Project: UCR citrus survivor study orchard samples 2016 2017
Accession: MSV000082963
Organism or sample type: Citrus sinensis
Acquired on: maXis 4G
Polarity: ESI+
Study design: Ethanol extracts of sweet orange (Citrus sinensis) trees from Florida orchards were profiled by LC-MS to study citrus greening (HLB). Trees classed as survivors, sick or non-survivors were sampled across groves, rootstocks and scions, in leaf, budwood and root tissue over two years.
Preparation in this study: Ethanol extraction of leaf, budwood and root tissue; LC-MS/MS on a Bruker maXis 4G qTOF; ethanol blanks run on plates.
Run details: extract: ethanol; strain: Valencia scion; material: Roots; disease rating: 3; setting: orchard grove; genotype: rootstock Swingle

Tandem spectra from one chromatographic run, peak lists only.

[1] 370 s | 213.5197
strong (>30%): 141.0135 202.0105 211.0153
medium (5-30%): 76.9262 84.9576 125.9888 130.0669 133.9756 135.0235 137.0160 138.0377 140.0301 143.9905 154.0006 162.0053 166.0168 167.0089 170.9578 184.0303 203.0038 210.1242
weak (<5%): 119.0869 129.0105 131.9256 153.0192 155.9994 172.9555 203.9910

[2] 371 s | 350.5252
strong (>30%): 140.0293 195.0250 339.0172 340.0157 348.0219 349.0164
medium (5-30%): 126.0097 128.0034 141.0129 186.0193 232.0074 250.0154 266.9242 272.0253 333.0218 338.9741 341.0183
weak (<5%): 158.0382 177.0197 193.9677 213.9992 251.0073 260.9126 315.3444 316.0762 338.8899 340.3965 340.7265

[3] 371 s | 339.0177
strong (>30%): 195.0221 337.1015 339.0131
medium (5-30%): 91.0524 111.0802 126.0108 138.0497 140.0310 141.0122 158.0407 173.0796 181.9922 186.1960 201.1673 205.0307 213.9960 232.0121 250.0171 258.8938 260.8169 267.0562 272.0337 277.1917 305.0500 310.0128 316.0595 316.8889 337.2419

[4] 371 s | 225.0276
strong (>30%): 141.0116 202.0137 211.0158 223.0267
medium (5-30%): 105.0166 126.0097 135.0180 140.9899 142.0260 146.0152 154.0073 156.9796 166.0193 177.8857 184.9691 193.0060 193.9412 198.9360 202.9819 203.0171 212.0178 214.0220 214.1279 216.0019 217.9724 219.1370 219.8586 225.0253

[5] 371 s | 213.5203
strong (>30%): 141.0128 211.0162
medium (5-30%): 81.0687 84.9587 97.9884 118.0314 125.9872 137.1303 137.8811 138.0332 144.0006 148.0139 154.0038 157.0223 162.0025 170.9560 177.1619 199.8594 201.9687 202.0163 202.1607 210.7936 211.1950 211.9955

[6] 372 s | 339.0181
strong (>30%): 337.1045 339.0151
medium (5-30%): 123.0763 151.1482 174.0978 186.0178 191.0558 194.8808 195.0229 233.1583 261.1574 261.1839 265.0606 265.1273 278.1532 281.0724 282.0177 296.8979 300.8467 306.8900 307.1526 308.9016 314.0504 314.9225 319.1862 321.2346 325.9940 326.9124

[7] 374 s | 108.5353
strong (>30%): 81.0317 87.0038 98.0110 106.0831

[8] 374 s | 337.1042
strong (>30%): 337.1032
medium (5-30%): 135.1144 162.0064 204.9010 214.0011 219.2526 240.9514 250.9371 260.9714 277.1716 286.8838 295.0706 296.1460 297.0436 304.1039 310.0105 312.9207 318.9286 320.8832 322.9290 323.0704 335.2247
weak (<5%): 245.1199 259.1011 329.8778 330.9189

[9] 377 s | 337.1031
strong (>30%): 101.0194 103.0723 116.9367 121.0661 133.0993 203.1073 256.8831 259.0977 271.0829 275.9123 277.9107 290.8890 291.8972 294.9147 299.1107 300.9183 308.9001 312.9132 313.9209 314.9167 317.9352 321.0266 322.9102 325.8700 335.1494 335.2101 335.2504
medium (5-30%): 198.9872

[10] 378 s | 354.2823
strong (>30%): 103.0744 175.1339
medium (5-30%): 87.0435 117.1099 163.1281 237.1040 243.0455 253.0607 259.1032 265.1125 272.8436 278.9110 287.9286 289.2137 290.9107 291.0234 302.8716 303.9642 305.2012 315.1085 325.9526 329.8619 329.8900 330.3807 334.1572 339.7343 349.0645 354.2867

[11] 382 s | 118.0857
strong (>30%): 118.0852
weak (<5%): 76.9332

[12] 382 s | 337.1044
strong (>30%): 337.1078
medium (5-30%): 82.9442 143.0693 159.1035 164.1206 173.0500 195.0214 216.9335 246.1100 261.0731 294.9196 295.1750 300.9120 307.1527 308.8929 312.9266 313.0113 313.9405 317.1353 318.9621 322.1836 323.8892 324.9130 329.8804 330.9293 335.2222
weak (<5%): 237.0238 247.1527

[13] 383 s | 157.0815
strong (>30%): 157.0798
medium (5-30%): 74.9306 90.9762 106.9901 124.9956 133.9768 142.9846 143.9893 153.9995

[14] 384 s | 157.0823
strong (>30%): 157.0820
medium (5-30%): 133.9864 155.0778
weak (<5%): 106.9898 116.9737 133.0056 145.0529 150.0620

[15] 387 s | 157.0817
strong (>30%): 157.0802
medium (5-30%): 106.9885 127.0084 133.9735 142.0567 142.9991 145.0345 151.0733 154.9909
weak (<5%): 124.9981 144.0370 146.9580

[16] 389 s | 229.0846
strong (>30%): 229.0832
medium (5-30%): 115.0536 128.0607 155.0862 159.0405 163.9363 169.0531 173.0597 175.0389 181.9786 184.0940 186.0903 186.9595 193.0979 197.1314 200.9421 208.0949 209.9851 213.0575 217.0405
weak (<5%): 131.0441 163.9644 186.0671 187.0359 201.0570 204.9498

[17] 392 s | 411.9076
strong (>30%): 119.0844 370.8790 388.8923
medium (5-30%): 107.0824 135.0869 151.0349 199.0656 202.0909 205.9823 292.9069 293.0303 304.6790 307.9580 310.9179 320.3909 326.8474 334.8522 336.8901 350.8741 352.8764 366.0326 367.7679 368.7870 369.1345 371.1700 371.8934 382.0941 389.8970

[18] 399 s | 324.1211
strong (>30%): 294.0740 324.1189
medium (5-30%): 268.0573 292.0966 309.0934
weak (<5%): 98.9851 134.9806 167.0137 194.0952 198.9570 216.0662 234.9752 237.1100 241.7595 250.9377 256.0631 256.8810 266.0806 269.9240 280.1049 281.0681 282.0996 295.0721 303.8958 306.1150 308.0897 308.9000 316.1922

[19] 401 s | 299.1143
strong (>30%): 299.1144
medium (5-30%): 83.0477 111.0427 120.9953 133.1012 147.0872 169.0860 175.0219 185.0069 187.0943 203.0072 221.0333 223.1675 230.9316 235.1079 245.1368 248.1012 248.9362 250.9330 260.9232 261.0636 267.2129 268.9613 271.8994 276.9388 283.0907 287.9481 297.1619

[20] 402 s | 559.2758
strong (>30%): 187.0955 559.2754
medium (5-30%): 227.1316 373.1857 374.1867 405.8527 421.2336
weak (<5%): 130.0501 137.0620 169.0841 188.0755 196.8474 239.1275 245.0751 257.1191 264.9563 264.9933 294.9270 350.1896 367.1974 423.1422 429.1097 431.9061 457.5502 476.8201 478.1630 486.8043 529.3237

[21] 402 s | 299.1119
strong (>30%): 299.1125
medium (5-30%): 85.0297 119.0505 159.0262 169.0576 169.0836 175.0329 176.0337 185.0072 187.0785 187.1002 193.0329 194.9069 214.0942 226.9564 230.9254 231.1031 235.0941 241.1596 248.9440 258.9626 260.9275 261.0488 261.0727 263.2083 264.1865 266.9957 276.9163

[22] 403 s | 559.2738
strong (>30%): 111.0418 187.0953 227.1276 367.1871 559.2708
medium (5-30%): 119.0490 141.0907 161.0586 165.0701 169.0882 188.0936 201.1285 209.1003 222.0958 253.1414 275.0895 351.1735 373.1804 381.2977 391.1767 412.9944 437.1891 463.8006 465.8226 500.8239 528.7703 545.9672 557.2601

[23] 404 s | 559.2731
strong (>30%): 559.2666
medium (5-30%): 101.0536 165.0631 167.0841 171.0747 187.0938 194.1149 200.1106 201.1702 209.1316 222.0960 257.1146 271.1357 289.1671 331.8097 363.2130 373.1889 381.8115 397.3537 426.8385 434.8383 459.8214 463.8273 479.1077 488.5349 507.2808 524.5680 528.1976

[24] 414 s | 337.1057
strong (>30%): 133.0615 145.0106 167.0876 220.9281 223.1230 251.9446 269.1480 269.9258 271.9864 276.9225 277.0900 277.9068 283.9120 285.0061 288.1050 288.8807 290.9119 291.8990 293.8911 294.9250 295.9140 306.9042 308.9125 316.8858 322.1124 324.0908 326.9125 330.9194

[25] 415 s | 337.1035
strong (>30%): 337.1042
medium (5-30%): 81.0317 157.0153 208.9613 211.0048 222.8481 259.0591 263.9235 280.0529 286.0388 286.8998 292.8230 293.8492 294.0889 297.9348 299.2088 308.1578 312.9240 321.2780
weak (<5%): 149.9365 191.1400 201.1605 276.9027 308.6968 318.2312 321.9721 325.6987 335.1534

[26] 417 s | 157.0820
strong (>30%): 157.0813
medium (5-30%): 106.9895 116.0034 133.9799 138.9461 142.9839 151.9643 152.9516 152.9967

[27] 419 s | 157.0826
strong (>30%): 157.0830
medium (5-30%): 106.8687 125.0030 131.9748 133.9790 134.9807 143.9550 143.9835 151.9756 152.9833 153.9588

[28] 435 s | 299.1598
strong (>30%): 299.1583
medium (5-30%): 127.0655 130.9962 158.9086 160.9202 181.0119 188.0315 216.9187 230.9310 232.8552 232.9266 234.9346 241.0758 250.9359 255.8926 266.9502 267.9118 268.9393 271.9131 275.1472 279.2114 279.2996 281.0678 288.8064 294.9396 295.0868

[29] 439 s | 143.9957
strong (>30%): 84.9584 122.0204
medium (5-30%): 79.0227 102.9692 132.0987 133.9759

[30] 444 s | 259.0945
strong (>30%): 259.0930
medium (5-30%): 175.0893 179.0817 198.9134 201.0546 204.9477 205.0945 212.0709 212.9136 213.9731 215.0352 216.0733 217.0495 219.0503 226.0594 229.0502 233.9274 234.9332 236.9486 242.1234 243.0712 244.0694 248.9389 252.9494 253.9532
weak (<5%): 189.0515 230.0596 237.0593

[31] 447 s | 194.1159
strong (>30%): 194.1163
medium (5-30%): 120.9537 135.0384 157.0174 173.0151 184.1194

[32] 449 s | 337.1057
strong (>30%): 337.1013
medium (5-30%): 167.0670 192.0689 208.0369 220.0718 226.1763 227.0327 235.1042 253.0337 274.8652 277.9413 286.8987 297.3184 301.1955 310.9171 311.9523 312.9066 313.9052 314.9291 317.0125 317.9324 323.6809 325.1891 331.9209 335.1783
weak (<5%): 276.8959

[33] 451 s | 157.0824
strong (>30%): 157.0830
medium (5-30%): 114.9870 124.9737 133.9776 142.9815
weak (<5%): 101.9506 106.9898 115.9591 135.9632 151.9720 152.9751 153.9580

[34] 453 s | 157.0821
strong (>30%): 157.0807
medium (5-30%): 74.9296 90.9732 106.9884 115.9591 125.0088 128.0157 133.9776 134.9679 148.0171
weak (<5%): 143.0078

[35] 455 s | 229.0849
strong (>30%): 229.0830
medium (5-30%): 97.9893 116.9706 173.0468 175.0325 177.0510 181.9464 182.0146 186.9581 187.0345 193.1202 200.9454 214.0608
weak (<5%): 105.9417 140.9859 171.0370 186.9814 188.0078 209.0338

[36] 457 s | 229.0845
strong (>30%): 229.0819
medium (5-30%): 92.0469 125.9853 132.0420 141.9833 145.0724 152.0624 154.0140 158.0767 165.0720 169.0888 175.0375 186.9582 186.9731 204.9639 208.0575 209.9535
weak (<5%): 163.9304 174.0638 187.0404 214.0591

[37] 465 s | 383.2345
strong (>30%): 120.9653 345.2154
medium (5-30%): 98.9811 113.1300 136.9300 154.9410 233.0904 234.9034 252.9172 270.9264 354.3848 363.2251
weak (<5%): 121.1020 138.9805 154.9182 172.9548 238.9184 252.8813 272.9387 274.0102 306.1839 308.8667 331.8951 333.3936 345.1137 363.0433 366.0364 377.3898

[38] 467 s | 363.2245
strong (>30%): 98.9838 113.1301
medium (5-30%): 116.9981 152.9630 172.9481 200.9554 211.1048 229.1424 250.8768 275.9327 282.8707 292.9160 299.1602 301.8435 302.1353 306.8778 323.2186 323.8789 327.8849 328.9401 331.9654 338.8859 343.8607 357.8671 361.1948 363.2217
weak (<5%): 359.0421

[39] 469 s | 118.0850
strong (>30%): 118.0855
medium (5-30%): 116.9598 117.0671 117.9446 117.9779
weak (<5%): 118.1244

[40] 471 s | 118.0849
strong (>30%): 118.0857
medium (5-30%): 76.9265
weak (<5%): 96.9956 99.0439

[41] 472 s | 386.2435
strong (>30%): 345.2146
medium (5-30%): 120.9645 233.0872 247.8759 278.1753 308.9149 334.1972 346.2179 363.2203 374.0994
weak (<5%): 138.9521 138.9754 160.9828 231.0564 251.1008 270.9256 304.8947 311.8267 317.3219 332.9027 343.9772 344.1623 345.8354 350.8631 354.8215 358.3928 361.1799 380.8711

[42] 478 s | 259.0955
strong (>30%): 252.9516 259.0928
medium (5-30%): 135.0527 142.0149 143.1025 149.0558 155.9222 173.0519 182.0731 189.0418 194.0167 198.9155 199.9127 205.0491 211.9899 212.9619 215.9874 216.0443 216.9238 217.0427 229.0473 230.0572 234.9350 236.9509 244.0735 248.9512 254.9497 255.0991

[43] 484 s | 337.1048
strong (>30%): 337.1025
medium (5-30%): 98.9853 163.9657 167.1071 205.0699 236.9837 279.2286 290.8936 292.9443 298.8937 299.9526 308.8952 309.8903 324.8901 325.8588 330.3850 330.9258 332.0670

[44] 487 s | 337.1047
strong (>30%): 337.1043
medium (5-30%): 177.0579 183.9520 209.0721 237.0644 244.9198 267.9091 275.8965 280.9476 289.9032 290.9012 298.9003 299.2276 307.1882 310.8865 313.1298 314.0591 327.8831

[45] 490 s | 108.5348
strong (>30%): 86.0055 87.0032 95.0110 95.0297 98.0123

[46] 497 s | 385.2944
strong (>30%): 385.2957
medium (5-30%): 149.0708 183.0766 209.1131 233.0944 242.9317 248.9430 284.8353 288.2672 297.1673 298.9532 301.3566 318.0055 329.3783 345.2199 350.1871 350.8616 350.8910 355.0924 355.3905 357.1179 357.2286 359.8598 362.8864 371.8846 374.4249 378.8466 379.0967

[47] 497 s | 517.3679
strong (>30%): 517.3691
medium (5-30%): 252.0535 285.0517 304.8259 323.2350 348.8491 360.0450 376.3425 388.3729 388.8713 395.2854 403.8562 421.1006 421.9555 429.8528 471.0287 477.0355 478.1430 481.1107 488.8015 492.0563 498.5449 515.4227
weak (<5%): 325.8344 360.3612 361.8723 389.8340 499.5069

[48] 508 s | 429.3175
strong (>30%): 429.3166
medium (5-30%): 138.0265 218.9992 275.0616 291.1646 301.8961 324.3857 330.3840 331.8918 336.8847 343.8526 348.9975 368.8737 370.3709 370.8837 374.2529 383.8470 388.3858 388.8607 391.9016 396.3424 396.4557 398.8537 401.4494 401.9305 404.8159 404.8583 417.3203

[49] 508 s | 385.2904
strong (>30%): 385.2885
medium (5-30%): 81.0707 120.9666 141.0121 214.9547 253.2308 262.8994 269.8680 287.8678 289.0785 289.9864 293.0267 295.8795 303.9943 312.8866 313.0331 324.8584 325.0127 325.2357 326.9217 335.8640 342.8019 368.8960
weak (<5%): 274.3445 300.0147 343.2003 347.0983 363.2293

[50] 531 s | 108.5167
strong (>30%): 98.5114
medium (5-30%): 86.5020 87.0070 94.4740 96.0443 97.5117 106.5399
weak (<5%): 95.0108

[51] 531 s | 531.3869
strong (>30%): 531.3857
medium (5-30%): 329.2050 382.8538 399.8531
weak (<5%): 220.9335 233.0312 257.0342 262.9240 349.1458 356.3635 358.8200 360.8626 368.8881 376.8806 379.8233 380.8440 384.3871 409.7923 442.8397 463.4642 464.5157 468.8203 469.3196 470.4611 479.6551 488.0134 506.1559 509.9963
